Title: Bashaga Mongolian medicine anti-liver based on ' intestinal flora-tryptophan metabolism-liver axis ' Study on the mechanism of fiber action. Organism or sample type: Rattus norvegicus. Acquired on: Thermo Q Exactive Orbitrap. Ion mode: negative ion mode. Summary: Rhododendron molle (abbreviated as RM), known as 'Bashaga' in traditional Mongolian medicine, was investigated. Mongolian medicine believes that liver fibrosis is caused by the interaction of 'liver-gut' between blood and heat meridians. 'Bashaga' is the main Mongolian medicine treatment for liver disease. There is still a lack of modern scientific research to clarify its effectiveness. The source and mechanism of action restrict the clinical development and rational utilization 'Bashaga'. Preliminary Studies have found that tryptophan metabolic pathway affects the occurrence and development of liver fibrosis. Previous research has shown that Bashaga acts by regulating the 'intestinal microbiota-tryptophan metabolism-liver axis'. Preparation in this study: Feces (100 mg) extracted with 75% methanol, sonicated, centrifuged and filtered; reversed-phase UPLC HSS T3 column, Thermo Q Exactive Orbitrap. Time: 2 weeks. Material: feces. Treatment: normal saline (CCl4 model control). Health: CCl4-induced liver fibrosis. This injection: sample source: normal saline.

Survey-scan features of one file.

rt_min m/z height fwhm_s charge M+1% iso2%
3.14 276.018 4.1e5 10 - - -
3.14 361.141 3.3e5 11 - - -
3.14 321.147 1.4e5 19 - - -
3.14 180.029 1.2e5 15 - - -
3.14 261.171 1.1e5 10 - - -
3.14 421.245 6.2e4 15 - - -
3.18 329.070 4.2e5 6 - - -
3.18 280.119 3.9e5 8 - - -
3.18 323.080 3.9e5 11 - - -
3.18 377.218 3.3e5 21 1 21 -
3.18 153.868 3.2e5 51 - - -
3.18 291.181 3.0e5 13 - - -
3.18 283.086 2.7e5 19 - - -
3.18 135.044 2.2e5 8 - - -
3.18 323.117 2.2e5 23 - - -
3.18 247.119 2.1e5 13 - - -
3.18 303.607 2.1e5 8 - - -
3.18 215.128 1.9e5 25 - - -
3.18 390.203 1.9e5 8 - - -
3.18 249.080 1.9e5 13 - - -
3.18 367.176 1.7e5 8 - - -
3.18 213.076 1.7e5 25 - - -
3.18 337.096 1.6e5 15 - - -
3.18 470.261 1.6e5 15 - - -
3.18 341.070 1.4e5 11 - - -
3.18 535.146 1.4e5 11 - - -
3.18 419.099 1.1e5 13 - - -
3.18 211.061 1.0e5 8 - - -
3.18 289.129 8.9e4 23 - - -
3.18 304.615 8.9e4 8 - - -
3.18 213.113 8.1e4 13 - - -
3.18 729.244 8.0e4 8 - - -
3.21 575.320 4.8e5 9 - - -
3.21 253.108 4.6e5 10 - - -
3.21 665.283 4.0e5 15 1 45 -
3.21 275.060 3.4e5 11 - - -
3.21 424.219 3.1e5 9 - - -
3.21 197.045 2.7e5 11 - - -
3.21 631.241 2.7e5 10 - - -
3.21 449.146 2.6e5 13 - - -
3.21 299.114 2.3e5 11 - - -
3.21 353.197 2.2e5 9 - - -
3.21 482.287 2.1e5 13 - - -
3.21 132.044 2.1e5 21 - - -
3.21 327.091 2.0e5 27 - - -
3.21 317.161 2.0e5 25 - - -
3.21 155.865 1.8e5 49 - - -
3.21 463.164 1.6e5 23 - - -
3.21 303.181 1.6e5 34 - - -
3.21 365.162 1.4e5 13 - - -
3.21 439.164 1.3e5 17 - - -
3.21 199.097 1.3e5 28 - - -
3.21 382.232 1.2e5 13 - - -
3.21 465.139 9.5e4 13 - - -
3.21 383.171 6.5e4 9 - - -
3.25 254.103 3.5e5 13 - - -
3.25 239.092 1.8e5 17 - - -
3.25 419.229 1.3e5 19 - - -
3.28 333.192 3.7e5 15 - - -
3.28 181.086 2.8e5 11 - - -
3.28 275.150 2.7e5 13 - - -
3.28 441.122 2.2e5 13 - - -
3.28 420.214 2.1e5 11 - - -
3.28 137.023 2.0e5 30 - - -
3.28 481.173 1.8e5 11 - - -
3.28 425.218 1.8e5 30 - - -
3.28 151.039 1.3e5 38 - - -
3.28 234.056 1.1e5 21 - - -
3.32 209.081 4.6e5 13 - - -
3.32 529.338 4.6e5 21 1 40 -
3.32 341.033 4.1e5 9 - - -
3.32 313.166 3.9e5 34 - - -
3.32 393.286 3.4e5 9 - - -
3.32 349.132 3.3e5 19 - - -
3.32 456.282 3.2e5 9 - - -
3.32 399.084 3.1e5 9 - - -
3.32 211.097 2.8e5 11 - - -
3.32 407.265 2.5e5 19 - - -
3.32 439.292 2.3e5 11 - - -
3.32 315.145 1.6e5 30 - - -
3.32 331.140 1.3e5 15 - - -
3.32 327.054 1.2e5 9 - - -
3.36 353.127 4.5e5 13 - - -
3.36 497.312 4.0e5 23 - - -
3.36 339.095 3.2e5 9 - - -
3.36 203.128 2.9e5 25 - - -
3.36 403.141 2.7e5 23 - - -
3.36 423.297 2.6e5 13 - - -
3.36 401.125 2.5e5 13 - - -
3.36 377.162 1.8e5 19 - - -
3.36 379.143 1.8e5 32 - - -
3.36 373.095 1.7e5 28 - - -
3.36 236.072 1.7e5 11 - - -
3.36 445.154 1.7e5 36 - - -
3.36 468.249 1.6e5 11 - - -
3.36 431.135 1.6e5 19 - - -
3.36 435.260 1.6e5 23 - - -
3.36 227.092 1.5e5 32 - - -
3.36 543.318 1.4e5 13 - - -
3.36 227.067 1.2e5 21 - - -
3.36 309.146 1.1e5 13 - - -
3.36 437.148 1.1e5 25 - - -
3.36 619.316 1.1e5 28 - - -
3.36 432.178 9.1e4 32 - - -
3.39 263.096 4.5e5 13 - - -
3.39 471.243 4.3e5 8 - - -
3.39 443.098 4.2e5 8 - - -
3.39 383.208 4.0e5 36 - - -
3.39 419.211 3.7e5 13 - - -
3.39 503.029 3.6e5 8 - - -
3.39 487.034 3.6e5 8 - - -
3.39 429.159 3.5e5 30 - - -
3.39 449.185 3.5e5 36 - - -
3.39 297.134 3.4e5 23 - - -
3.39 530.254 2.8e5 11 - - -
3.39 461.148 2.2e5 21 - - -
3.39 465.180 2.2e5 15 - - -
3.39 429.195 2.1e5 11 - - -
3.39 375.203 2.1e5 30 - - -
3.39 267.091 2.0e5 8 - - -
3.39 309.135 1.9e5 13 - - -
3.39 613.192 1.8e5 11 - - -
3.39 171.102 1.7e5 25 - - -
3.39 511.291 1.6e5 15 - - -
3.39 417.250 1.5e5 19 - - -
3.39 559.258 1.4e5 17 - - -
3.39 175.097 1.4e5 13 - - -
3.39 349.202 1.4e5 13 - - -
3.39 489.180 1.3e5 32 - - -
3.39 415.103 1.3e5 11 - - -
3.39 204.030 1.1e5 9 - - -
3.39 515.323 1.0e5 13 - - -
3.39 427.143 1.0e5 21 - - -
3.39 529.285 8.8e4 19 - - -
3.39 434.193 8.5e4 19 - - -
3.43 317.106 4.2e5 15 - - -
3.43 283.119 4.0e5 19 - - -
3.43 229.108 3.8e5 21 - - -
3.43 249.080 3.4e5 11 - - -
3.43 494.288 2.8e5 8 - - -
3.43 347.208 2.5e5 11 - - -
3.43 244.070 1.9e5 13 - - -
3.43 327.181 1.6e5 25 - - -
3.43 319.130 1.6e5 13 - - -
3.43 399.202 1.5e5 21 - - -
3.43 417.213 1.5e5 19 - - -
3.43 261.080 1.4e5 11 - - -
3.43 541.302 9.6e4 15 - - -
3.46 571.255 4.3e5 17 - - -
3.46 321.182 4.0e5 6 - - -
3.46 311.150 3.9e5 8 - - -
3.46 308.006 3.6e5 6 - - -
3.46 211.061 3.4e5 8 - - -
3.46 415.179 3.3e5 36 - - -
3.46 454.266 2.8e5 17 - - -
3.46 255.124 2.6e5 42 - - -
3.46 513.307 2.1e5 17 - - -
3.46 185.081 2.1e5 11 - - -
3.46 406.208 1.7e5 21 - - -
3.46 345.192 1.6e5 28 - - -
3.46 228.075 1.3e5 26 - - -
3.46 421.281 1.1e5 28 - - -
3.50 163.039 3.5e5 10 - - -
3.50 410.240 2.1e5 17 - - -
3.53 553.302 1.2e5 25 - - -
3.57 279.091 4.6e5 8 - - -
3.57 425.302 4.4e5 6 - - -
3.57 631.239 3.8e5 15 - - -
3.57 571.219 3.8e5 13 - - -
3.57 525.307 3.5e5 25 - - -
3.57 539.322 3.4e5 23 - - -
3.57 391.104 2.9e5 10 - - -
3.57 470.229 2.8e5 11 - - -
3.57 333.138 2.7e5 23 - - -
3.57 267.124 2.7e5 17 - - -
3.57 409.260 2.5e5 21 - - -
3.57 501.217 2.5e5 25 - - -
3.57 167.034 2.4e5 10 - - -
3.57 551.323 2.1e5 25 - - -
3.57 541.338 1.9e5 26 - - -
3.57 235.101 1.9e5 8 - - -
3.57 317.151 1.8e5 8 - - -
3.57 543.263 1.8e5 34 - - -
3.57 373.131 1.8e5 19 - - -
3.57 273.080 1.7e5 13 - - -
3.57 259.181 1.7e5 19 - - -
3.57 553.172 1.5e5 13 - - -
3.57 439.270 1.4e5 15 - - -
3.57 419.184 1.2e5 17 - - -
3.60 401.218 4.6e5 32 - - -
3.60 357.192 4.6e5 30 - - -
3.60 513.343 4.6e5 19 1 28 -
3.60 500.298 4.4e5 11 1 34 -
3.60 265.145 4.4e5 15 - - -
3.60 502.184 4.3e5 9 - - -
3.60 431.174 3.9e5 15 - - -
3.60 269.139 3.9e5 36 - - -
3.60 445.329 3.8e5 9 - - -
3.60 433.190 3.7e5 30 - - -
3.60 533.296 3.5e5 17 - - -
3.60 395.208 3.5e5 13 - - -
3.60 135.970 3.5e5 30 - - -
3.60 335.117 3.5e5 28 - - -
3.60 297.171 3.4e5 34 - - -
3.60 405.250 3.3e5 13 - - -
3.60 392.183 3.3e5 6 - - -
3.60 343.176 3.2e5 8 - - -
3.60 408.224 3.1e5 11 - - -
3.60 134.864 3.1e5 26 - - -
3.60 369.228 3.0e5 41 - - -
3.60 425.185 3.0e5 21 - - -
3.60 495.296 3.0e5 23 - - -
3.60 337.166 2.8e5 13 - - -
3.60 489.271 2.8e5 19 - - -
3.60 371.244 2.8e5 34 - - -
3.60 447.169 2.7e5 28 - - -
3.60 473.186 2.7e5 13 - - -
3.60 373.187 2.7e5 28 - - -
3.60 417.195 2.7e5 15 - - -
3.60 279.124 2.7e5 13 - - -
3.60 517.301 2.7e5 23 - - -
3.60 381.159 2.5e5 25 - - -
3.60 413.164 2.5e5 19 - - -
3.60 450.235 2.5e5 21 - - -
3.60 557.279 2.5e5 17 - - -
3.60 437.221 2.4e5 19 - - -
3.60 483.206 2.4e5 15 - - -
3.60 225.076 2.4e5 13 - - -
3.60 353.109 2.3e5 9 - - -
3.60 457.190 2.2e5 17 - - -
3.60 451.201 2.2e5 13 - - -
3.60 455.175 2.2e5 17 - - -
3.60 452.250 2.1e5 23 - - -
3.60 368.216 2.0e5 19 - - -
3.60 355.176 2.0e5 47 - - -
3.60 507.296 1.9e5 23 - - -
3.60 499.328 1.8e5 15 - - -
3.60 371.207 1.7e5 19 - - -
3.60 301.111 1.7e5 28 - - -
3.60 461.323 1.7e5 17 - - -
3.60 387.185 1.7e5 8 - - -
3.60 253.144 1.7e5 19 - - -
3.60 471.169 1.7e5 34 - - -
3.60 473.249 1.7e5 11 - - -
3.60 401.163 1.7e5 17 - - -
3.60 369.192 1.7e5 15 - - -
3.60 555.263 1.6e5 28 - - -
3.60 341.160 1.6e5 15 - - -
3.60 407.208 1.5e5 26 - - -
3.60 321.137 1.5e5 17 - - -
3.60 557.243 1.4e5 13 - - -
3.60 377.197 1.4e5 21 - - -
3.60 601.305 1.4e5 23 - - -
3.60 375.120 1.4e5 8 - - -
3.60 617.300 1.4e5 21 - - -
3.60 375.239 1.3e5 15 - - -
3.60 553.338 1.3e5 28 - - -
3.60 353.161 1.2e5 21 - - -
3.60 505.281 1.1e5 26 - - -
3.60 493.280 1.0e5 19 - - -
3.60 365.163 1.0e5 24 - - -
3.64 407.135 4.1e5 9 - - -
3.64 651.292 3.8e5 11 1 46 -
3.64 687.270 3.8e5 11 - - -
3.64 615.245 3.4e5 11 - - -
3.64 431.229 2.3e5 19 - - -
3.64 629.224 2.1e5 13 - - -
3.64 267.073 1.5e5 9 - - -
3.64 272.158 1.5e5 11 - - -
3.67 343.119 4.8e5 9 - - -
3.67 424.161 4.7e5 6 1 32 -
3.67 599.214 4.0e5 13 - - -
3.67 482.261 3.8e5 15 - - -
3.67 515.312 3.1e5 6 - - -
3.67 419.244 3.0e5 21 - - -
3.67 423.297 3.0e5 11 - - -
3.67 325.202 2.6e5 21 - - -
3.67 550.223 2.6e5 6 - - -
3.67 277.108 2.5e5 15 - - -
3.67 351.218 2.4e5 32 - - -
3.67 503.302 2.0e5 13 - - -
3.67 477.286 1.9e5 41 - - -
3.67 437.254 1.8e5 28 - - -
3.67 605.299 1.8e5 15 - - -
3.67 525.343 1.6e5 32 - - -
3.67 777.239 1.6e5 15 - - -
3.67 545.279 1.5e5 19 - - -
3.67 197.118 1.5e5 9 - - -
3.67 537.308 1.5e5 24 - - -
3.67 551.359 1.3e5 13 - - -
3.67 328.221 1.3e5 17 - - -
3.67 523.291 1.2e5 38 - - -
3.67 257.176 1.2e5 13 - - -
3.67 373.223 1.1e5 26 - - -
3.67 367.176 1.0e5 17 - - -
3.71 479.301 4.8e5 24 1 35 -
3.71 430.227 4.5e5 17 - - -
3.71 267.160 4.1e5 21 - - -
3.71 509.312 4.0e5 21 1 33 -
3.71 363.238 4.0e5 11 - - -
3.71 313.108 4.0e5 17 - - -
3.71 451.270 3.9e5 30 - - -
3.71 689.286 3.9e5 9 - - -
3.71 537.343 3.7e5 15 - - -
3.71 627.208 3.6e5 9 - - -
3.71 569.278 3.2e5 17 - - -
3.71 519.317 3.0e5 17 - - -
3.71 541.246 2.9e5 15 - - -
3.71 341.104 2.8e5 11 - - -
3.71 661.250 2.6e5 9 - - -
3.71 438.271 2.5e5 17 - - -
3.71 523.327 2.5e5 21 - - -
3.71 597.198 2.5e5 11 - - -
3.71 512.331 2.2e5 30 - - -
3.71 136.862 2.2e5 26 - - -
3.71 329.197 2.1e5 21 - - -
3.71 555.224 2.0e5 15 - - -
3.71 503.322 1.9e5 13 - - -
3.71 569.202 1.8e5 15 - - -
3.71 527.268 1.5e5 28 - - -
3.71 436.256 1.4e5 28 - - -
3.71 331.213 1.3e5 15 - - -
3.71 555.353 1.2e5 23 - - -
3.71 395.244 1.2e5 26 - - -
3.71 549.307 1.1e5 11 - - -
3.71 311.186 1.1e5 17 - - -
3.71 397.223 1.0e5 11 - - -
3.71 415.234 9.5e4 26 - - -
3.74 631.276 3.0e5 9 - - -
3.78 139.112 3.7e5 9 - - -
3.78 353.233 3.1e5 15 - - -
3.78 255.160 2.2e5 15 - - -
3.78 505.317 2.2e5 15 - - -
3.78 183.102 1.8e5 9 - - -
3.78 493.317 1.7e5 32 - - -
3.78 385.187 1.5e5 6 - - -
3.78 419.313 1.4e5 13 - - -
3.78 465.249 1.0e5 26 - - -
3.78 355.213 7.7e4 15 - - -
3.78 465.286 6.8e4 15 - - -
3.78 211.097 6.4e4 15 - - -
3.78 423.203 5.6e4 13 - - -
3.82 607.313 4.0e5 9 - - -
3.82 413.257 3.9e5 9 - - -
3.82 463.307 3.7e5 11 1 22 -
3.82 316.135 3.5e5 15 2 34 -
3.82 401.254 3.4e5 9 - - -
3.82 551.268 3.0e5 6 - - -
3.82 475.307 2.9e5 9 - - -
3.82 583.295 2.7e5 17 - - -
3.82 257.082 2.4e5 9 - - -
3.82 269.176 2.3e5 13 - - -
3.82 403.249 2.3e5 26 1 23 -
3.82 164.835 2.3e5 19 - - -
3.82 521.312 2.2e5 21 - - -
3.82 877.367 2.1e5 17 - - -
3.82 411.205 2.1e5 11 - - -
3.82 469.265 1.9e5 6 - - -
3.82 295.155 1.7e5 34 - - -
3.82 555.299 1.6e5 9 - - -
3.82 542.316 1.5e5 9 - - -
3.82 419.172 1.5e5 11 - - -
3.82 379.249 1.5e5 17 - - -
3.82 159.878 1.5e5 13 - - -
3.82 145.861 1.2e5 19 - - -
3.82 495.333 1.1e5 19 - - -
3.82 111.019 9.9e4 36 - - -
3.82 421.226 9.2e4 15 - - -
3.82 391.212 8.9e4 19 - - -
3.82 401.200 8.1e4 24 - - -
3.82 539.230 7.8e4 11 - - -
3.82 547.293 7.3e4 11 - - -
3.82 394.232 7.1e4 17 - - -
3.82 519.296 7.0e4 11 - - -
3.82 528.318 6.4e4 15 - - -
3.85 239.092 2.4e5 13 - - -
3.85 193.086 2.2e5 9 - - -
3.85 553.209 1.6e5 15 - - -
3.89 373.260 4.6e5 34 1 25 -
3.89 498.289 4.5e5 9 1 40 -
3.89 643.240 3.5e5 11 - - -
3.89 569.315 3.0e5 9 - - -
3.89 347.151 2.4e5 19 - - -
3.89 399.184 2.0e5 6 - - -
3.89 213.113 2.0e5 13 - - -
3.89 401.124 1.8e5 13 - - -
3.89 433.259 1.8e5 26 - - -
3.89 387.203 1.5e5 28 - - -
3.89 452.274 1.0e5 26 - - -
3.89 185.865 9.0e4 32 - - -
3.89 511.273 8.2e4 11 - - -
3.89 393.265 8.2e4 11 - - -
3.89 439.179 7.4e4 6 - - -
3.89 134.046 6.2e4 32 - - -
3.92 449.254 1.4e5 26 - - -
3.92 109.039 9.4e4 25 - - -
3.92 251.129 6.2e4 13 - - -
3.92 395.291 6.2e4 9 - - -
3.92 401.233 6.0e4 15 - - -
3.96 514.284 4.1e5 9 - - -
